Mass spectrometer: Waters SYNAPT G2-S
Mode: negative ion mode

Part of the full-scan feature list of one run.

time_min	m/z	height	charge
10.90	702.397	5.8e2	-
10.90	365.342	5.5e2	-
10.90	858.469	4.5e2	-
10.90	848.567	4.3e2	-
10.91	859.527	1.4e3	-
10.91	907.472	9.9e2	-
10.91	556.340	9.6e2	-
10.91	634.335	8.8e2	-
10.91	505.276	8.2e2	-
10.91	814.557	7.6e2	-
10.91	876.527	5.7e2	-
10.91	845.485	4.8e2	-
10.93	653.509	1.1e3	-
10.93	781.484	1.1e3	-
10.93	844.453	9.8e2	-
10.93	817.580	8.1e2	-
10.93	814.518	8.0e2	-
10.93	804.513	7.8e2	-
10.93	823.558	7.0e2	-
10.93	829.488	6.6e2	-
10.93	729.465	3.9e2	-
10.95	893.571	1.5e3	-
10.95	832.592	8.7e2	-
10.95	553.465	7.1e2	-
10.95	894.456	5.6e2	-
10.97	899.562	1.4e3	-
10.97	451.318	8.9e2	-
10.97	752.522	7.5e2	-
10.97	875.560	6.9e2	-
10.97	819.558	6.8e2	-
10.97	736.487	5.3e2	-
10.98	911.563	1.3e3	-
10.98	832.580	1.3e3	-
10.98	807.534	1.2e3	-
10.98	821.422	1.1e3	-
10.98	816.554	1.1e3	-
10.98	805.509	9.2e2	-
10.98	816.456	7.4e2	-
10.98	910.577	6.0e2	-
10.98	892.439	5.1e2	-
10.98	785.530	4.9e2	-
10.98	845.566	4.5e2	-
11.01	552.462	1.7e3	-
11.01	843.509	1.3e3	-
11.01	890.572	1.3e3	1
11.01	845.517	1.0e3	-
11.01	773.490	6.1e2	-
11.01	873.469	5.8e2	-
11.01	498.262	5.7e2	-
11.01	826.485	4.6e2	-
11.01	775.593	4.0e2	-
11.03	884.534	1.3e3	-
11.03	778.523	1.0e3	-
11.03	909.544	9.4e2	-
11.03	900.492	6.6e2	1
11.03	720.470	6.3e2	-
11.03	840.537	5.6e2	-
11.03	772.405	5.3e2	-
11.03	842.554	4.7e2	-
11.05	381.336	1.3e3	-
11.05	952.588	8.6e2	-
11.05	757.543	7.4e2	-
11.05	606.377	6.9e2	-
11.05	809.513	6.5e2	-
11.05	847.559	6.5e2	-
11.05	820.449	4.9e2	-
11.05	691.499	4.9e2	-
11.06	757.515	9.4e2	-
11.06	715.494	8.6e2	-
11.06	820.417	6.1e2	-
11.08	891.640	1.3e3	-
11.08	876.488	8.6e2	-
11.08	874.556	8.1e2	-
11.08	852.502	7.0e2	-
11.08	880.518	6.2e2	-
11.08	805.525	6.0e2	-
11.08	871.439	5.9e2	-
11.08	923.579	4.4e2	-
11.10	693.429	1.5e3	1
11.10	770.503	1.4e3	-
11.10	720.489	1.4e3	-
11.10	355.321	1.2e3	-
11.10	717.504	6.4e2	-
11.10	648.351	5.6e2	-
11.11	903.563	1.4e3	-
11.11	605.374	1.0e3	-
11.11	898.570	9.1e2	-
11.11	742.499	8.6e2	-
11.11	949.528	8.0e2	-
11.11	845.537	7.8e2	-
11.11	844.520	7.6e2	-
11.11	757.502	6.7e2	-
11.11	844.414	4.7e2	-
11.13	872.567	1.4e3	-
11.13	791.480	1.2e3	-
11.13	807.528	1.1e3	1
11.13	880.487	1.0e3	-
11.13	794.538	7.0e2	-
11.13	894.466	6.8e2	-
11.13	816.534	6.2e2	-
11.13	846.456	6.2e2	-
11.13	778.494	5.9e2	-
11.13	775.507	5.8e2	-
11.13	895.575	5.5e2	-
11.13	871.507	5.2e2	-
11.13	950.574	4.9e2	-
11.13	821.437	4.9e2	-
11.13	588.466	4.8e2	-
11.15	733.501	1.2e3	1
11.15	1000.487	8.8e2	-
11.15	860.532	6.5e2	-
11.15	704.486	6.1e2	-
11.15	807.411	5.5e2	-
11.15	894.483	5.2e2	-
11.15	876.465	4.9e2	-
11.15	877.481	4.8e2	-
11.15	859.689	4.4e2	-
11.17	822.531	1.6e3	-
11.17	708.488	1.2e3	-
11.17	695.464	1.2e3	-
11.17	905.596	1.1e3	-
11.17	705.469	9.9e2	-
11.17	856.524	7.2e2	-
11.17	783.531	6.0e2	-
11.17	856.447	4.6e2	-
11.19	819.570	1.6e3	1
11.19	849.546	1.5e3	-
11.19	884.527	1.4e3	-
11.19	694.472	1.4e3	-
11.19	892.646	1.1e3	-
11.19	467.313	1.1e3	-
11.19	872.530	1.1e3	-
11.19	743.485	9.9e2	-
11.19	679.453	9.6e2	-
11.19	707.517	7.5e2	-
11.19	915.583	7.4e2	-
11.19	691.510	6.7e2	-
11.19	925.562	6.7e2	-
11.19	814.429	5.7e2	-
11.19	860.499	5.5e2	-
11.19	920.522	5.4e2	-
11.19	580.361	5.2e2	-
11.19	912.466	4.7e2	-
11.19	620.355	3.9e2	-
11.21	879.591	1.4e3	1
11.21	807.534	1.3e3	1
11.21	781.491	1.3e3	-
11.21	930.603	1.2e3	-
11.21	909.565	1.1e3	-
11.21	757.520	1.1e3	-
11.21	891.467	1.0e3	-
11.21	650.366	9.2e2	-
11.21	860.594	8.2e2	-
11.21	701.509	7.9e2	-
11.21	871.526	7.8e2	-
11.21	897.577	7.4e2	-
11.21	807.499	7.4e2	-
11.21	828.507	7.3e2	-
11.21	879.505	7.0e2	-
11.21	909.534	6.4e2	-
11.21	658.543	5.5e2	-
11.21	678.436	5.2e2	-
11.21	808.513	5.1e2	-
11.21	841.457	5.0e2	-
11.21	902.505	4.8e2	-
11.21	844.425	4.5e2	-
11.21	702.540	3.8e2	-
11.23	777.547	1.1e3	-
11.23	479.318	9.6e2	-
11.23	789.476	6.5e2	-
11.23	805.489	6.4e2	-
11.23	852.495	6.0e2	-
11.23	932.523	5.5e2	-
11.23	796.577	4.5e2	-
11.23	474.285	3.8e2	-
11.25	746.569	1.1e3	-
11.25	634.371	7.7e2	-
11.25	793.487	7.3e2	-
11.25	849.530	6.4e2	-
11.25	831.449	6.2e2	1
11.25	922.575	6.0e2	-
11.25	772.403	6.0e2	-
11.25	767.481	5.9e2	-
11.25	506.502	5.1e2	-
11.25	784.513	4.8e2	-
11.25	717.471	4.8e2	-
11.26	844.499	1.4e3	1
11.26	787.487	1.2e3	-
11.26	791.492	1.1e3	-
11.26	831.509	1.1e3	-
11.26	725.512	1.0e3	-
11.26	751.546	9.0e2	-
11.26	768.495	8.1e2	-
11.26	720.525	7.5e2	-
11.26	279.163	7.2e2	-
11.26	809.528	7.2e2	-
11.26	863.509	6.0e2	-
11.26	878.499	6.0e2	-
11.26	411.382	5.1e2	-
11.26	775.592	4.3e2	-
